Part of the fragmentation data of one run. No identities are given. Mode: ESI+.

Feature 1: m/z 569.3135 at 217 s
peak_mz = 569.313
Intensity = 100

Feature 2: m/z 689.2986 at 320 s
peak_mz = 689.298
Intensity = 100

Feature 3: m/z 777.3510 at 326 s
peak_mz = 473.205, 777.350
Intensity = 3, 100

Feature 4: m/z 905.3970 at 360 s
peak_mz = 905.397
Intensity = 100

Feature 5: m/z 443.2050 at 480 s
peak_mz = 142.939, 195.062, 283.262, 363.249, 443.205
Intensity = 11, 2, 5, 7, 100

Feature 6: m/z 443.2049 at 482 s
peak_mz = 142.939, 283.262, 363.248, 401.164, 419.177, 443.206
Intensity = 29, 10, 8, 6, 5, 100

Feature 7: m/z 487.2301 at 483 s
peak_mz = 142.939, 365.145, 383.156, 384.160, 401.164, 419.177, 420.177, 437.185, 438.190, 487.231
Intensity = 9, 24, 22, 9, 28, 69, 23, 37, 10, 100

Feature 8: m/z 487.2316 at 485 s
peak_mz = 142.938, 365.145, 367.281, 383.155, 401.169, 407.271, 419.176, 420.181, 437.188, 487.231
Intensity = 12, 8, 10, 8, 9, 4, 30, 5, 18, 100

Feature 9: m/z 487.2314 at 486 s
peak_mz = 142.939, 365.145, 367.283, 383.156, 401.166, 407.277, 419.178, 420.174, 437.187, 487.231
Intensity = 12, 6, 4, 5, 5, 4, 21, 5, 6, 100

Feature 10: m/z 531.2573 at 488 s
peak_mz = 107.008, 142.937, 411.306, 412.312, 451.299, 452.305, 531.256
Intensity = 2, 6, 14, 3, 3, 2, 100

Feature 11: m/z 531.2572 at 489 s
peak_mz = 142.940, 411.309, 412.310, 451.300, 452.297, 531.257
Intensity = 4, 13, 3, 6, 3, 100

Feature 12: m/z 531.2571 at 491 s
peak_mz = 142.939, 206.041, 283.263, 284.263, 324.332, 411.309, 451.304, 529.365, 531.256
Intensity = 5, 4, 6, 4, 5, 14, 8, 3, 100

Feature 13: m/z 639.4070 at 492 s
peak_mz = 639.122, 639.407
Intensity = 4, 100

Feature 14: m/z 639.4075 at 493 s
peak_mz = 553.301, 639.406
Intensity = 2, 100

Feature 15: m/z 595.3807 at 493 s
peak_mz = 509.263, 595.381
Intensity = 3, 100

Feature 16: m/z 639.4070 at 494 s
peak_mz = 639.407
Intensity = 100

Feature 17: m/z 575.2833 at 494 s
peak_mz = 215.128, 216.133, 283.263, 284.266, 455.337, 495.329, 572.451, 573.453, 575.282
Intensity = 28, 5, 23, 11, 8, 4, 6, 6, 100

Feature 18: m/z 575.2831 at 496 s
peak_mz = 133.088, 215.129, 283.266, 284.263, 455.332, 456.333, 575.283
Intensity = 4, 7, 5, 3, 8, 3, 100

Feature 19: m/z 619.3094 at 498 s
peak_mz = 477.992, 499.363, 539.349, 619.309
Intensity = 3, 5, 3, 100

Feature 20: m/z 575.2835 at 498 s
peak_mz = 455.332, 495.321, 575.282
Intensity = 10, 5, 100

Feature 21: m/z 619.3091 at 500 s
peak_mz = 499.362, 500.364, 539.350, 619.308
Intensity = 7, 2, 2, 100

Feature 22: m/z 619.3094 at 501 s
peak_mz = 133.088, 477.993, 499.358, 500.368, 539.355, 619.309
Intensity = 2, 1, 9, 2, 2, 100

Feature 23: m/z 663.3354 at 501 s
peak_mz = 543.383, 544.385, 545.390, 562.400, 563.400, 583.379, 663.335
Intensity = 5, 1, 1, 1, 1, 1, 100

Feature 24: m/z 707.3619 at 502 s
peak_mz = 587.415, 605.427, 607.431, 707.360
Intensity = 3, 2, 2, 100

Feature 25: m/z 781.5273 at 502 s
peak_mz = 781.527
Intensity = 100

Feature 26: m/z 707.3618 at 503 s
peak_mz = 587.411, 588.419, 607.429, 707.361
Intensity = 4, 2, 1, 100

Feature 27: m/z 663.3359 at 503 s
peak_mz = 184.074, 543.386, 544.390, 663.335
Intensity = 2, 6, 2, 100

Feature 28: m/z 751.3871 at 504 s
peak_mz = 631.439, 651.454, 751.386
Intensity = 3, 2, 100

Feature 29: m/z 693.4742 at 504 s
peak_mz = 371.158, 693.476
Intensity = 2, 100

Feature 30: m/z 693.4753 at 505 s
peak_mz = 371.167, 693.474
Intensity = 2, 100

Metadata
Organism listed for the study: Homo sapiens
Mass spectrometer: maXis
This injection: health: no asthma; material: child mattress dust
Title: Mattress Dust
Keywords: asthma
Accession: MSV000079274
